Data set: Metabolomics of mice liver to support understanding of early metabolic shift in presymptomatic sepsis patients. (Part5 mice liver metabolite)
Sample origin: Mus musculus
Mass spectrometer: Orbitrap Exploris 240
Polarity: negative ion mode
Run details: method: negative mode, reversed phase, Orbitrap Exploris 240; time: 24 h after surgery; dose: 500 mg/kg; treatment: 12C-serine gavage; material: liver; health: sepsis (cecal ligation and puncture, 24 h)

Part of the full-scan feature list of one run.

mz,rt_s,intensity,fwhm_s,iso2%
309.153,515,5.3e4,9,-
93.909,515,4.7e4,55,-
171.879,515,4.5e4,20,-
579.059,515,4.4e4,5,-
654.805,515,3.8e4,71,-
87.925,515,3.8e4,40,-
495.791,515,3.4e4,6,-
159.887,515,3.2e4,6,-
236.920,515,2.8e4,7,-
314.848,515,2.8e4,6,-
214.867,516,1.4e5,54,-
161.850,516,1.2e5,50,-
122.894,516,1.1e5,32,-
230.843,516,1.0e5,57,-
213.873,516,9.7e4,38,-
216.864,516,9.2e4,21,-
200.859,516,9.1e4,5,-
176.909,516,9.0e4,55,-
371.901,516,8.5e4,79,-
194.924,516,6.6e4,63,-
212.911,516,6.3e4,5,-
121.905,516,5.8e4,20,-
165.933,516,5.4e4,53,-
446.161,516,5.3e4,59,-
237.931,516,5.1e4,61,-
184.856,516,4.4e4,48,-
241.914,516,4.3e4,7,-
426.829,516,4.1e4,71,-
406.862,516,3.3e4,53,-
201.867,516,3.3e4,3,-
174.926,516,3.3e4,13,-
171.947,516,3.2e4,18,-
420.841,516,1.4e5,51,-
237.873,516,5.2e4,47,-
257.920,516,4.5e4,71,-
121.923,516,4.0e4,46,-
556.817,516,3.7e4,13,-
233.930,517,1.5e5,73,-
209.834,517,9.2e4,52,-
233.155,517,6.5e4,3,-
414.851,517,3.5e4,7,-
330.827,517,2.8e4,13,-
350.858,517,2.8e4,9,-
102.934,518,8.4e4,5,-
174.908,518,7.2e4,45,-
357.922,518,4.3e4,11,-
673.743,518,4.0e4,36,-
204.897,518,3.9e4,7,-
342.854,518,3.6e4,68,-
616.787,518,3.5e4,7,-
539.826,518,3.3e4,7,-
223.951,518,3.1e4,17,-
147.939,518,3.0e4,11,-
219.951,518,9.6e4,14,-
162.934,518,3.6e4,14,-
132.923,518,3.5e4,7,-
515.823,519,5.1e4,40,-
672.780,519,4.1e4,8,-
744.785,519,3.5e4,17,-
477.778,519,3.2e4,6,-
89.941,519,3.0e4,8,-
211.911,519,2.8e4,5,-
608.809,519,1.3e5,86,-
458.862,519,4.0e4,9,-
468.817,519,3.2e4,10,-
240.872,520,1.4e5,58,-
656.715,520,8.1e4,29,-
209.919,520,4.1e4,13,-
248.922,520,3.3e4,15,-
344.864,520,3.1e4,4,-
187.889,520,3.0e4,8,-
204.974,520,2.8e4,4,-
223.901,521,1.3e5,11,-
130.936,521,9.1e4,35,-
410.812,521,5.3e4,60,-
165.844,521,4.6e4,36,-
474.193,521,3.7e4,9,-
355.849,521,3.6e4,9,-
218.952,521,3.4e4,22,-
679.704,521,3.4e4,13,-
187.873,521,3.3e4,6,-
451.808,521,3.1e4,7,-
217.872,521,2.9e4,13,-
129.976,521,1.0e5,114,-
448.132,521,9.0e4,3,-
458.161,521,7.4e4,3,-
193.857,521,5.7e4,8,-
541.824,521,4.6e4,43,-
398.887,521,3.2e4,14,-
456.862,522,1.4e5,67,-
384.935,522,6.7e4,79,-
573.789,522,4.0e4,28,-
617.768,522,3.3e4,7,-
214.926,522,3.0e4,10,-
306.860,522,2.8e4,5,-
586.818,523,5.8e4,42,-
288.936,523,3.3e4,13,-
790.696,523,3.0e4,4,-
129.867,523,1.4e5,55,-
542.822,523,9.0e4,86,-
592.837,523,7.8e4,57,-
375.843,523,5.8e4,84,-
690.750,523,4.1e4,5,-
343.893,523,3.4e4,14,-
669.749,523,3.2e4,9,-
589.762,524,6.9e4,81,-
670.780,524,6.9e4,43,-
209.923,524,6.7e4,15,-
724.702,524,6.3e4,5,-
514.894,524,5.1e4,61,-
188.888,524,4.0e4,32,-
738.767,524,3.9e4,38,-
199.887,524,3.8e4,8,-
149.004,524,3.3e4,6,-
159.009,524,3.1e4,8,-
527.808,524,3.0e4,3,-
450.841,524,2.9e4,5,-
242.944,525,1.7e5,78,-
114.918,525,1.0e5,51,-
247.902,525,9.0e4,54,-
602.793,525,9.0e4,60,-
102.933,525,7.1e4,7,-
530.867,525,6.9e4,17,-
439.889,525,6.3e4,79,-
190.934,525,5.9e4,41,-
241.914,525,3.2e4,3,-
174.865,525,2.9e4,5,-
178.904,525,4.6e4,4,-
402.867,525,4.5e4,51,-
238.858,525,3.4e4,9,-
388.155,526,5.7e4,3,-
376.891,527,1.4e5,7,-
300.920,527,9.4e4,8,-
573.218,527,6.3e4,5,-
152.978,527,4.5e4,9,-
388.890,527,3.5e4,9,-
620.223,528,1.4e5,5,-
197.963,528,1.4e5,37,-
110.976,528,1.4e5,5,-
737.497,528,1.3e5,3,-
687.194,528,1.2e5,4,-
494.229,528,1.1e5,3,-
705.169,528,8.5e4,3,-
530.204,528,8.0e4,3,-
537.252,528,7.8e4,3,-
555.196,528,7.6e4,3,-
534.176,528,6.9e4,5,-
554.195,528,5.2e4,3,-
455.313,528,5.1e4,3,-
297.925,528,5.0e4,30,-
147.939,528,4.4e4,10,-
683.181,528,4.2e4,3,-
344.864,528,3.4e4,13,-
456.304,529,1.7e5,4,-
715.201,529,1.6e5,4,-
403.953,529,1.6e5,7,-
543.256,529,1.6e5,4,-
265.148,529,1.6e5,5,-
725.148,529,1.5e5,5,39
501.202,529,1.4e5,3,-
496.284,529,1.4e5,4,-
703.166,529,1.4e5,4,-
91.514,529,1.3e5,3,-
255.929,529,1.3e5,7,-
560.182,529,1.3e5,4,-
469.264,529,1.2e5,4,-
565.239,529,1.2e5,5,-
118.993,529,1.2e5,7,-
203.082,529,1.1e5,5,-
598.240,529,1.1e5,3,-
136.863,529,1.1e5,12,-
203.087,529,1.1e5,4,-
569.306,529,1.0e5,3,-
157.931,529,9.9e4,7,-
185.947,529,9.8e4,6,-
709.466,529,9.6e4,3,-
647.133,529,9.2e4,3,-
551.198,529,9.1e4,3,-
615.194,529,8.7e4,4,-
692.203,529,8.3e4,5,-
669.162,529,8.1e4,3,-
574.225,529,8.0e4,4,-
561.232,529,7.4e4,4,-
935.512,529,7.0e4,3,-
495.267,529,6.7e4,3,-
755.181,529,6.6e4,4,-
633.226,529,6.3e4,4,-
102.828,529,6.3e4,3,-
562.180,529,6.1e4,3,-
509.236,529,6.0e4,3,-
189.940,529,5.7e4,8,-
84.991,529,5.5e4,6,-
285.940,529,5.4e4,5,-
553.213,529,5.3e4,4,-
203.074,529,5.0e4,5,-
293.179,529,4.9e4,5,-
627.150,529,4.8e4,3,-
709.178,529,4.8e4,3,-
187.098,529,4.8e4,10,-
593.274,529,4.3e4,3,-
